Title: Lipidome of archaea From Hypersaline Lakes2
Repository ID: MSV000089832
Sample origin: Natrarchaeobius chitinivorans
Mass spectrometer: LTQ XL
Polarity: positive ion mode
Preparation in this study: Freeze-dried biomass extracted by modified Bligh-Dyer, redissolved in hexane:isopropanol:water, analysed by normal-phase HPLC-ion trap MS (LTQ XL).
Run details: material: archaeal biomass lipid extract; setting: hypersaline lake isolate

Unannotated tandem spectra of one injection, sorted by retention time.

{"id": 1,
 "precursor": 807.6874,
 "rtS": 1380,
 "mz_array": [790.7040, 789.6251, 734.7078, 733.6818, 654.7558, 653.5926, 635.8524, 528.4868, 527.5982, 509.6061, 491.3202, 453.3023, 435.4060, 374.4063, 373.3546, 357.3848, 355.3837, 339.1913, 211.1127, 182.9245, 181.1846],
 "intensity_array": [5, 30, 13, 66, 17, 100, 5, 8, 84, 38, 6, 7, 10, 8, 66, 57, 5, 27, 27, 9, 5]}

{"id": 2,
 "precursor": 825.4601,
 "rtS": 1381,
 "mz_array": [823.7638, 807.7701, 806.3430, 790.4853, 738.7758, 699.5414, 641.4561, 586.8070, 551.6285, 549.7969, 542.6438, 382.4034],
 "intensity_array": [20, 100, 4, 6, 8, 9, 6, 6, 21, 11, 4, 9]}

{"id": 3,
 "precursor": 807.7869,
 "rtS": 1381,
 "mz_array": [790.8101, 789.7164, 734.7093, 733.5683, 654.6110, 653.5623, 652.9350, 635.5496, 528.5027, 527.4120, 510.4644, 509.3990, 491.4676, 453.4792, 435.4176, 374.4277, 373.3824, 358.3582, 357.3320, 355.4167, 339.2606, 225.2302, 211.1146, 197.1775, 183.1282, 173.1432],
 "intensity_array": [11, 22, 41, 78, 43, 100, 9, 7, 20, 75, 5, 32, 5, 5, 23, 20, 82, 19, 88, 12, 33, 9, 31, 8, 6, 6]}

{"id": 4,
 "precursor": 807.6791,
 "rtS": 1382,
 "mz_array": [789.6700, 734.8694, 733.7067, 654.6448, 653.6304, 528.5269, 527.5426, 509.5666, 453.3051, 436.4869, 435.6577, 374.3466, 373.2803, 358.3795, 357.3524, 355.3878, 211.1711, 197.1740, 183.1373],
 "intensity_array": [24, 12, 90, 20, 100, 15, 70, 13, 9, 4, 18, 10, 90, 9, 72, 13, 30, 9, 8]}

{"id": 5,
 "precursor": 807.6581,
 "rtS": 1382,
 "mz_array": [789.6337, 733.6423, 653.6533, 635.7957, 527.5331, 509.4949, 491.3043, 453.2550, 435.3531, 373.3268, 355.3420, 339.3314, 211.1301, 197.1182],
 "intensity_array": [24, 55, 100, 5, 51, 20, 4, 9, 18, 47, 4, 17, 17, 6]}

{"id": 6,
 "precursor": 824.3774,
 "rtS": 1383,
 "mz_array": [822.7930, 821.6340, 807.8625, 806.4480, 805.6990, 804.7130, 787.4532, 782.5144, 734.8289, 660.9773, 658.5117, 637.6094, 577.9774, 552.5412, 551.5344, 550.5417, 549.5601, 539.0621, 537.5584, 535.5089, 523.3391, 521.7293, 454.3657, 415.9910, 406.9597, 368.3434, 301.1389, 221.1508],
 "intensity_array": [96, 37, 100, 20, 63, 43, 51, 17, 32, 21, 12, 13, 21, 58, 92, 19, 18, 31, 13, 25, 58, 23, 14, 16, 15, 16, 13, 13]}

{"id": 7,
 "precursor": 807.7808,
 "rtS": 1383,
 "mz_array": [790.5838, 789.5286, 734.6809, 733.6183, 654.5793, 653.5242, 528.4330, 527.4893, 510.4391, 509.4648, 491.5103, 453.2601, 435.3580, 374.3637, 373.3038, 357.3482, 355.2803, 340.3725, 338.7184, 337.3867, 211.1530, 197.1674, 183.1074, 173.0813, 169.2065],
 "intensity_array": [9, 19, 26, 65, 30, 100, 23, 72, 5, 30, 5, 11, 17, 10, 79, 64, 11, 6, 8, 17, 33, 5, 4, 5, 5]}

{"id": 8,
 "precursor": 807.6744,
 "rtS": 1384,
 "mz_array": [789.5604, 733.7803, 653.6425, 635.3766, 527.4507, 509.4391, 453.3613, 435.4799, 373.2279, 357.3436, 355.3073, 319.3156, 211.1864],
 "intensity_array": [23, 65, 100, 7, 48, 31, 4, 12, 62, 46, 5, 5, 22]}

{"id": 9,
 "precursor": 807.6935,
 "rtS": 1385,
 "mz_array": [790.7841, 789.6832, 734.6848, 733.6794, 654.6359, 653.5582, 528.5427, 527.5866, 510.5554, 509.4097, 453.2775, 435.4404, 374.4337, 373.3087, 357.3743, 355.3198, 340.3685, 338.7778, 211.1519, 183.1403, 173.0636, 169.1598],
 "intensity_array": [7, 30, 28, 73, 22, 100, 7, 73, 7, 22, 4, 17, 16, 60, 60, 8, 7, 8, 26, 7, 4, 5]}

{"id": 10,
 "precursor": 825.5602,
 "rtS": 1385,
 "mz_array": [822.4627, 808.5547, 807.6393, 805.7105, 789.6964, 788.7177, 766.9964, 682.5029, 662.2138, 644.9268, 580.9600, 578.5200, 552.7936, 551.6774, 550.8149, 549.7551, 523.4925, 358.2395],
 "intensity_array": [4, 5, 100, 6, 5, 8, 9, 7, 4, 7, 7, 5, 18, 39, 7, 6, 7, 6]}

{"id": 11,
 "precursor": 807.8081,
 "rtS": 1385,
 "mz_array": [790.6604, 789.5762, 734.6817, 733.6093, 654.6797, 653.5358, 528.3981, 527.4778, 510.4654, 509.4427, 453.3988, 435.4406, 374.3183, 373.3494, 357.3527, 355.1921, 339.4035, 337.3316, 211.0894, 197.0329, 183.1029, 173.1715, 169.1589],
 "intensity_array": [9, 24, 29, 58, 38, 100, 14, 61, 8, 35, 5, 17, 12, 84, 62, 5, 29, 24, 33, 5, 6, 4, 4]}

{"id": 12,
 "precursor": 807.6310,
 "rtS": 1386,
 "mz_array": [789.4351, 734.7016, 733.6813, 654.6614, 653.5361, 635.6931, 528.3920, 527.5051, 510.5359, 509.6136, 453.3994, 435.3523, 373.3420, 357.3862, 356.7785, 355.3929, 339.1957, 213.2240, 211.1105, 197.1910],
 "intensity_array": [24, 18, 59, 20, 100, 5, 5, 71, 5, 24, 5, 12, 48, 53, 6, 8, 32, 4, 16, 6]}

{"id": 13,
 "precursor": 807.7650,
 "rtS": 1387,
 "mz_array": [789.5366, 733.7252, 653.5449, 528.5299, 527.4921, 509.5279, 453.2992, 435.3976, 373.3474, 358.3262, 355.3482, 339.2597, 211.1612, 183.0835],
 "intensity_array": [25, 88, 100, 7, 70, 44, 14, 17, 80, 5, 9, 32, 33, 4]}

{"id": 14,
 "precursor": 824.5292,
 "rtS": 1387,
 "mz_array": [822.8319, 811.3253, 808.2758, 807.5508, 806.4607, 805.7866, 804.9112, 789.0474, 782.9002, 725.7133, 698.4765, 661.3110, 658.2490, 578.5882, 577.6458, 566.7162, 552.7125, 551.7630, 550.9869, 549.6005, 527.4416, 524.2240, 523.5014, 495.3456, 494.4571, 485.4857, 439.7666, 429.3754],
 "intensity_array": [58, 15, 17, 31, 18, 53, 50, 22, 25, 13, 14, 14, 23, 31, 22, 24, 27, 82, 33, 41, 100, 20, 18, 23, 15, 16, 33, 15]}

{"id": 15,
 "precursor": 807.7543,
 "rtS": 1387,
 "mz_array": [790.5439, 789.6186, 734.7495, 733.6938, 654.6458, 653.5501, 635.6016, 528.3997, 527.4292, 510.5096, 509.5192, 453.2078, 435.4882, 374.3076, 373.2929, 357.3649, 355.1501, 340.2465, 339.2382, 211.0738, 197.2525, 183.1723, 173.1219],
 "intensity_array": [10, 18, 38, 78, 40, 100, 6, 23, 79, 7, 29, 6, 23, 15, 82, 69, 9, 6, 34, 31, 6, 8, 6]}

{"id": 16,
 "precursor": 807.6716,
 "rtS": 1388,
 "mz_array": [789.8229, 733.7153, 654.4830, 653.5472, 527.4423, 509.3528, 453.3511, 435.3452, 373.2673, 357.4258, 355.3673, 338.6688, 279.2706, 225.2614, 211.0618, 197.0768, 169.2032],
 "intensity_array": [19, 85, 7, 100, 65, 27, 9, 9, 59, 48, 9, 6, 4, 4, 18, 9, 5]}

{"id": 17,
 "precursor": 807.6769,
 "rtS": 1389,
 "mz_array": [790.6727, 789.5714, 734.6735, 733.7092, 654.5987, 653.5488, 635.5844, 528.5364, 527.4452, 510.4891, 509.4628, 453.4480, 435.4720, 374.2267, 373.3181, 358.2478, 357.3104, 355.2831, 339.3871, 338.7363, 229.1153, 212.8983, 211.1236, 197.1565, 183.2081],
 "intensity_array": [5, 25, 31, 70, 28, 100, 6, 6, 75, 8, 23, 5, 15, 15, 79, 7, 80, 10, 25, 7, 8, 5, 35, 9, 11]}

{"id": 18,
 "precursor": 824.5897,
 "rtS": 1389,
 "mz_array": [822.8185, 809.0136, 806.8133, 805.8627, 804.9617, 789.4689, 710.8641, 668.2918, 662.9236, 661.6708, 660.8732, 580.9568, 578.5953, 577.6197, 565.7382, 552.7408, 551.7241, 550.5883, 549.5984, 537.3991, 523.7010, 523.0718, 521.3806, 457.4077, 440.3807, 417.0217, 396.2654, 363.4404],
 "intensity_array": [48, 16, 45, 37, 38, 11, 9, 9, 9, 10, 16, 9, 10, 39, 34, 28, 100, 17, 15, 35, 31, 17, 10, 11, 11, 17, 10, 12]}

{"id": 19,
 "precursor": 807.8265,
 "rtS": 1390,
 "mz_array": [790.7368, 789.5986, 734.7786, 733.6965, 654.6806, 653.5895, 635.6904, 528.5757, 527.4914, 510.4979, 509.4501, 453.4602, 435.4509, 374.4014, 373.2771, 358.3781, 357.3950, 356.3547, 355.2983, 340.3741, 211.1999, 183.1673, 173.0816],
 "intensity_array": [7, 18, 30, 61, 37, 100, 7, 20, 79, 6, 28, 8, 14, 12, 87, 12, 70, 5, 11, 5, 32, 9, 6]}

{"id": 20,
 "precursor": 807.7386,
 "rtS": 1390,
 "mz_array": [789.7513, 734.7217, 733.6374, 654.7075, 653.6454, 635.6144, 528.5721, 527.4442, 509.4619, 453.5275, 435.4010, 373.1849, 339.2900, 211.1417, 197.1674, 183.1080],
 "intensity_array": [13, 11, 50, 4, 100, 8, 11, 62, 33, 8, 10, 61, 19, 26, 9, 8]}

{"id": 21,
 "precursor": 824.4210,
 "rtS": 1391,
 "mz_array": [822.6705, 821.5637, 813.8224, 807.6814, 805.4199, 804.4855, 789.0629, 787.2759, 782.2210, 710.7529, 660.9494, 579.8495, 578.6708, 577.6370, 552.8000, 551.6730, 550.6353, 549.6025, 547.5598, 539.3611, 537.8589, 528.5594, 527.5071, 523.5887, 483.1298, 453.2783, 427.8797, 238.9951],
 "intensity_array": [26, 26, 10, 11, 23, 15, 10, 18, 9, 15, 17, 10, 11, 31, 26, 100, 20, 37, 15, 10, 21, 20, 16, 34, 12, 21, 14, 10]}

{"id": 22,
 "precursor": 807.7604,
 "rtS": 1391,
 "mz_array": [790.7052, 789.7310, 734.6456, 733.6268, 654.6309, 653.5043, 635.2938, 528.4213, 527.4553, 510.4758, 509.3936, 453.5140, 435.4017, 373.3397, 357.2341, 355.2035, 337.3707, 211.0678, 197.1866, 183.0631],
 "intensity_array": [10, 18, 31, 67, 38, 100, 6, 19, 70, 7, 35, 7, 12, 74, 65, 7, 15, 34, 5, 6]}

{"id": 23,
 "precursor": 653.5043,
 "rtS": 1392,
 "mz_array": [374.3302, 373.3750, 183.1979],
 "intensity_array": [20, 100, 5]}

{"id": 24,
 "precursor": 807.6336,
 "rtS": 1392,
 "mz_array": [790.6779, 789.6588, 734.8678, 733.7519, 654.7453, 653.7000, 635.5922, 528.6297, 527.5594, 509.5485, 453.4785, 435.5225, 374.3480, 373.2602, 357.3945, 339.2972, 211.1643, 173.1792],
 "intensity_array": [9, 23, 14, 80, 7, 100, 6, 7, 88, 35, 8, 13, 4, 67, 56, 18, 33, 5]}

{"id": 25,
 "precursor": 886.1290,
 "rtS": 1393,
 "mz_array": [883.5873, 868.7798, 867.9492, 545.3768, 525.8810, 524.6725, 523.0596, 520.7659, 247.1222],
 "intensity_array": [11, 5, 10, 5, 5, 17, 7, 8, 100]}

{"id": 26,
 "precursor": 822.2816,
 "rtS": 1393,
 "mz_array": [819.7959, 804.8569, 803.6409, 802.5117, 791.8577, 785.5059, 763.4210, 746.7228, 742.9296, 666.2580, 651.7221, 631.3875, 622.6722, 620.4711, 593.5628, 592.4521, 591.4102, 577.6895, 576.5940, 575.5601, 551.5593, 550.7394, 549.6695, 548.8016, 524.7444, 523.7396, 247.2085, 205.1848],
 "intensity_array": [100, 42, 84, 41, 9, 12, 12, 24, 17, 11, 10, 14, 13, 58, 19, 22, 23, 24, 12, 12, 38, 39, 95, 12, 14, 15, 15, 18]}

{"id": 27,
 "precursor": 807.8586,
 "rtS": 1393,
 "mz_array": [790.7005, 789.5499, 734.8361, 733.7001, 654.6674, 653.5754, 528.4610, 527.4442, 510.5812, 509.4932, 453.3292, 436.4970, 435.3928, 374.4024, 373.2684, 357.4138, 355.2383, 339.4089, 338.7557, 211.0909, 197.0333, 183.0780, 173.1001],
 "intensity_array": [13, 19, 24, 72, 45, 100, 20, 79, 5, 27, 13, 5, 12, 13, 89, 64, 7, 30, 7, 30, 5, 8, 5]}

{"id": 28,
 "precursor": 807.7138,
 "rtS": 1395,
 "mz_array": [789.5128, 734.8019, 733.7442, 653.6564, 528.5010, 527.5274, 509.6108, 453.4658, 435.4403, 374.2239, 373.3246, 358.2997, 355.3626, 340.3174, 339.2046, 211.1754, 182.9951],
 "intensity_array": [19, 13, 63, 91, 11, 86, 30, 12, 16, 8, 100, 4, 15, 5, 35, 26, 8]}

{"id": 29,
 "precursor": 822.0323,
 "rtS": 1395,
 "mz_array": [819.6031, 803.7345, 802.6212, 781.6389, 762.2438, 620.5818, 605.8763, 602.5151, 592.5121, 591.5527, 578.8063, 577.5991, 563.5724, 551.5673, 549.6584, 548.6708, 527.5687, 524.9672, 523.5742, 521.6925, 474.2087, 367.3552, 354.2429, 353.3513, 311.3320, 309.3830, 247.1967, 205.1753],
 "intensity_array": [100, 51, 65, 17, 17, 67, 15, 18, 39, 27, 14, 17, 19, 18, 49, 14, 21, 18, 33, 17, 13, 14, 12, 19, 19, 17, 19, 19]}

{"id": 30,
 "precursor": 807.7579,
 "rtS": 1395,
 "mz_array": [790.6789, 789.7239, 734.6364, 733.6363, 654.5609, 653.5961, 635.5439, 528.5637, 527.4672, 510.3522, 509.4151, 453.4847, 435.4125, 374.2946, 373.2266, 357.3056, 355.3359, 340.3863, 339.3479, 338.6584, 229.1727, 211.1400, 197.1865, 183.1199, 173.0975, 169.2059],
 "intensity_array": [11, 29, 39, 75, 48, 100, 9, 21, 96, 6, 31, 11, 10, 19, 89, 73, 7, 5, 33, 8, 5, 30, 8, 7, 8, 6]}

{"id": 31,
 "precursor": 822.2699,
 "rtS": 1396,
 "mz_array": [819.5504, 803.5436, 802.6899, 785.8107, 777.7929, 757.5645, 750.5143, 739.8296, 729.1632, 660.8571, 649.7464, 620.1923, 601.3712, 593.6053, 592.6527, 577.6962, 563.7173, 551.7292, 550.6166, 549.4821, 548.4482, 527.5993, 524.8701, 521.7258, 368.1486, 310.2123, 249.2144, 247.1144],
 "intensity_array": [100, 36, 23, 18, 9, 10, 9, 10, 9, 13, 9, 76, 14, 13, 60, 11, 12, 28, 25, 39, 21, 25, 27, 8, 11, 10, 9, 47]}

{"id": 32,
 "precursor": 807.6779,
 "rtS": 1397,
 "mz_array": [789.7491, 734.5507, 733.6302, 654.6295, 653.5464, 528.4828, 527.3974, 509.4891, 491.5887, 453.4879, 436.4099, 373.3780, 357.2902, 355.0599, 337.3137, 225.0588, 210.9839, 196.9155],
 "intensity_array": [22, 12, 63, 20, 100, 10, 77, 29, 5, 14, 5, 75, 60, 16, 18, 8, 29, 7]}

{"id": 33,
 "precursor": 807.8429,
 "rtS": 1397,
 "mz_array": [790.5889, 789.5547, 734.8425, 733.7020, 654.6608, 653.5604, 635.2452, 528.4999, 527.4785, 510.5466, 509.4655, 453.3586, 435.4289, 374.3782, 373.2315, 357.3508, 355.3963, 340.3986, 339.3947, 211.0465, 197.1581, 183.1985, 173.1102],
 "intensity_array": [12, 22, 25, 63, 41, 100, 5, 24, 72, 4, 29, 11, 12, 16, 76, 70, 4, 4, 23, 30, 8, 5, 5]}

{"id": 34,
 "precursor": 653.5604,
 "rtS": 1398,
 "mz_array": [374.3276, 373.2729, 357.4003],
 "intensity_array": [11, 100, 11]}

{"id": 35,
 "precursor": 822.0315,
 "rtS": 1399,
 "mz_array": [819.5755, 804.7407, 803.7950, 803.1130, 802.2042, 785.2668, 783.8672, 781.8048, 621.5212, 620.4915, 619.2442, 593.4916, 592.3823, 591.4463, 563.7847, 551.4713, 549.6085, 548.7108, 547.6004, 536.8370, 528.3625, 527.4564, 525.2150, 524.5467, 523.4201, 293.0756, 283.2648, 247.1881],
 "intensity_array": [37, 6, 12, 13, 30, 9, 7, 11, 7, 35, 11, 7, 13, 20, 8, 15, 23, 16, 6, 7, 7, 34, 29, 82, 24, 7, 10, 100]}

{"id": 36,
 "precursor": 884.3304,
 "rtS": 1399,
 "mz_array": [882.7521, 881.7890, 867.0786, 865.7106, 838.0043, 818.6213, 768.4399, 727.8616, 724.6639, 719.3434, 704.7213, 703.7517, 693.8222, 646.9284, 608.8597, 607.5375, 580.7834, 579.8383, 537.3823, 529.5910, 525.0468, 523.2180, 521.4042, 407.4692, 406.1243, 353.2927, 247.0702, 225.1482],
 "intensity_array": [39, 48, 28, 20, 11, 7, 7, 7, 6, 9, 9, 8, 17, 17, 11, 10, 7, 7, 16, 7, 16, 6, 8, 7, 8, 9, 100, 7]}

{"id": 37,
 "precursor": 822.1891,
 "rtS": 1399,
 "mz_array": [819.7048, 804.7672, 803.7781, 802.7979, 802.0925, 785.9777, 781.6519, 670.6912, 649.2908, 621.5681, 620.3520, 619.1421, 601.3810, 592.5460, 591.6121, 577.6586, 551.7230, 549.6422, 535.4665, 527.4605, 525.6669, 524.7354, 523.8065, 522.7773, 521.6848, 471.3530, 247.1915, 205.1922],
 "intensity_array": [30, 9, 25, 33, 11, 8, 8, 6, 9, 9, 20, 7, 7, 20, 7, 6, 17, 42, 6, 18, 11, 100, 13, 15, 6, 8, 88, 7]}

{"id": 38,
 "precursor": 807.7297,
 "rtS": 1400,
 "mz_array": [790.6809, 789.5308, 734.6469, 733.5683, 654.6373, 653.4987, 635.5198, 528.4372, 527.4131, 510.5939, 509.4623, 491.5421, 453.4860, 435.4039, 374.4551, 373.3876, 358.3957, 357.2985, 355.3383, 340.3597, 337.3139, 211.0490, 197.0997, 183.1271, 169.1548],
 "intensity_array": [10, 23, 32, 67, 32, 100, 6, 23, 76, 7, 37, 7, 6, 13, 14, 79, 14, 72, 14, 7, 19, 41, 8, 10, 4]}

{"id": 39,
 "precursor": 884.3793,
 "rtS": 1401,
 "mz_array": [882.7452, 881.8022, 866.9434, 865.7881, 864.5783, 854.1701, 852.0547, 846.6482, 813.6581, 786.4803, 778.5995, 754.6396, 710.6377, 704.3292, 657.6525, 608.9413, 580.4169, 524.4909, 523.0754, 520.6500, 518.7480, 506.7941, 489.4409, 440.5295, 405.2697, 302.3209, 267.3366, 247.1214],
 "intensity_array": [19, 21, 4, 22, 5, 5, 5, 5, 11, 9, 13, 8, 8, 9, 5, 5, 8, 20, 7, 5, 10, 5, 5, 5, 5, 7, 9, 100]}

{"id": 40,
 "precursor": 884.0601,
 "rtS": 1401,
 "mz_array": [881.6658, 865.8616, 864.5627, 849.6337, 846.7398, 836.9759, 784.6224, 774.8193, 773.0903, 747.7850, 742.6600, 693.6002, 683.6165, 611.4019, 607.9644, 593.4940, 583.6537, 564.9049, 561.6761, 549.5312, 543.4940, 538.4943, 523.3463, 515.7227, 368.2169, 269.3131, 247.1477, 230.9944],
 "intensity_array": [100, 32, 40, 22, 22, 10, 16, 12, 19, 23, 10, 10, 19, 15, 19, 26, 10, 13, 14, 12, 56, 13, 10, 10, 12, 17, 42, 22]}

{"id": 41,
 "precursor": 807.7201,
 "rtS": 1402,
 "mz_array": [790.5969, 789.6717, 734.7696, 733.6589, 654.6483, 653.5800, 528.5190, 527.5266, 509.5038, 453.3482, 435.5041, 374.3098, 373.2874, 357.3518, 355.4047, 340.3679, 339.2684, 211.0527, 197.1231, 183.1622, 173.1290, 169.1398],
 "intensity_array": [7, 13, 28, 71, 34, 100, 25, 82, 31, 5, 22, 16, 79, 71, 7, 5, 28, 32, 8, 8, 5, 5]}

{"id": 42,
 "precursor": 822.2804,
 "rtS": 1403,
 "mz_array": [819.7254, 803.5167, 802.2926, 781.7457, 649.6978, 620.4594, 619.3913, 592.5379, 591.4224, 551.6794, 550.7285, 549.6380, 527.4863, 525.2544, 524.4681, 523.0232, 521.9519, 247.1001],
 "intensity_array": [8, 15, 14, 5, 10, 17, 4, 15, 6, 6, 6, 13, 18, 15, 95, 5, 11, 100]}

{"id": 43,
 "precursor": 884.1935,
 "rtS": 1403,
 "mz_array": [881.8907, 867.1215, 866.4463, 865.0347, 856.0640, 832.6253, 774.5146, 731.1537, 693.4748, 608.8057, 597.4492, 581.6679, 580.4304, 543.5058, 537.3126, 536.4262, 523.7830, 488.3470, 471.4244, 384.3046, 322.0195, 256.7344, 247.1687, 230.9204],
 "intensity_array": [22, 7, 7, 6, 9, 7, 9, 5, 7, 12, 6, 6, 9, 19, 9, 6, 5, 5, 4, 6, 4, 4, 100, 7]}

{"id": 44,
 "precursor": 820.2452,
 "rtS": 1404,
 "mz_array": [810.3488, 803.8325, 802.6028, 801.5892, 800.5623, 799.4980, 758.4206, 719.6078, 708.8112, 621.5788, 620.4420, 619.3931, 601.4547, 592.3714, 591.3526, 575.5705, 557.1714, 549.6625, 548.5938, 547.4745, 531.2549, 524.8934, 524.2067, 503.5002, 309.2060, 249.1508, 247.2201, 205.1339],
 "intensity_array": [10, 10, 24, 22, 18, 8, 7, 8, 8, 10, 26, 100, 10, 19, 59, 27, 15, 28, 12, 18, 8, 9, 10, 7, 19, 16, 32, 32]}

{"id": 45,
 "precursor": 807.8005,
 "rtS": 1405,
 "mz_array": [790.6560, 789.6596, 734.6539, 733.6785, 654.5953, 653.5698, 635.3421, 528.5610, 527.5121, 510.4213, 509.3589, 491.5617, 453.3887, 436.3887, 435.4953, 373.3153, 356.8247, 340.4188, 339.3546, 319.3796, 211.1426, 197.2315, 183.1400, 173.0321],
 "intensity_array": [12, 26, 33, 79, 36, 100, 5, 14, 73, 7, 34, 5, 12, 6, 21, 88, 10, 5, 26, 5, 35, 8, 8, 5]}

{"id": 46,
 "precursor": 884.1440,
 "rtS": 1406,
 "mz_array": [881.8030, 867.8431, 864.8968, 861.8426, 842.3238, 669.0875, 645.9526, 615.7176, 607.7778, 604.6202, 580.5805, 579.7523, 543.4731, 524.6517, 522.7756, 493.6685, 344.0555, 248.1076, 247.2280],
 "intensity_array": [22, 9, 12, 4, 5, 4, 7, 5, 8, 6, 6, 5, 6, 4, 17, 5, 4, 4, 100]}

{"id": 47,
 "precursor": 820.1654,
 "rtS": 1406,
 "mz_array": [818.6533, 817.7280, 802.5352, 801.5226, 800.8082, 799.5096, 782.8166, 775.6440, 759.5547, 642.1499, 620.4073, 619.4005, 601.3068, 592.5899, 591.5026, 576.6384, 575.6074, 549.5574, 547.7043, 503.4608, 497.0410, 353.3732, 283.2469, 265.2833, 249.3040, 247.1064, 221.1169, 205.0982],
 "intensity_array": [24, 16, 13, 9, 14, 11, 16, 9, 12, 7, 28, 100, 22, 39, 72, 7, 23, 36, 28, 13, 10, 15, 7, 12, 23, 20, 23, 46]}

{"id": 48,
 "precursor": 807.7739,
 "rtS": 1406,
 "mz_array": [790.6823, 789.6572, 734.7059, 733.6736, 654.7158, 653.6252, 635.3996, 528.5547, 527.4876, 510.5682, 509.4279, 491.4328, 453.3923, 374.3763, 373.2575, 357.3522, 355.3745, 340.3456, 339.3478, 225.1228, 211.0649, 197.2400, 183.1798, 173.0943, 169.1435],
 "intensity_array": [10, 18, 25, 70, 30, 100, 5, 14, 72, 7, 30, 4, 6, 14, 73, 70, 9, 7, 28, 4, 29, 8, 7, 5, 4]}

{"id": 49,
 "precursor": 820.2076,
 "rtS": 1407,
 "mz_array": [817.9604, 802.8615, 801.2054, 784.5478, 773.0969, 657.6529, 621.5372, 620.4458, 619.4377, 601.2724, 592.3080, 591.4954, 573.4944, 570.6248, 550.7534, 549.6877, 547.6221, 524.4174, 489.6606, 381.2190, 353.2507, 337.3494, 309.2835, 291.3246, 249.1930, 247.1373, 205.2593, 177.1707],
 "intensity_array": [31, 9, 22, 8, 7, 7, 6, 25, 100, 15, 24, 72, 8, 8, 6, 21, 32, 12, 8, 7, 9, 6, 11, 7, 13, 24, 22, 7]}

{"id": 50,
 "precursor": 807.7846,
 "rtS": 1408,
 "mz_array": [790.6990, 789.7787, 734.7277, 733.6466, 654.5924, 653.4724, 635.6207, 528.4843, 527.4017, 510.5363, 509.4421, 453.3107, 435.4104, 374.3350, 373.3853, 358.3988, 357.2651, 355.2497, 340.4053, 339.4047, 337.3879, 225.2356, 211.0620, 197.2273, 183.1779, 173.1943, 169.1770],
 "intensity_array": [13, 22, 33, 70, 48, 100, 5, 21, 82, 7, 25, 9, 16, 15, 86, 20, 62, 8, 7, 37, 26, 5, 35, 9, 8, 5, 4]}

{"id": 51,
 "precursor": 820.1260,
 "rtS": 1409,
 "mz_array": [818.6257, 817.7405, 802.6531, 801.2805, 800.5418, 755.4869, 684.6561, 668.8371, 620.4793, 619.4116, 601.3297, 592.5688, 591.5065, 575.5306, 549.6193, 547.5450, 524.7896, 523.8182, 521.6768, 516.7877, 469.2793, 415.3036, 397.2885, 309.3145, 249.1708, 246.9849, 205.0913, 177.2306],
 "intensity_array": [17, 21, 9, 6, 12, 7, 8, 8, 22, 100, 22, 16, 75, 8, 23, 19, 13, 14, 10, 8, 8, 9, 8, 11, 12, 9, 8, 10]}
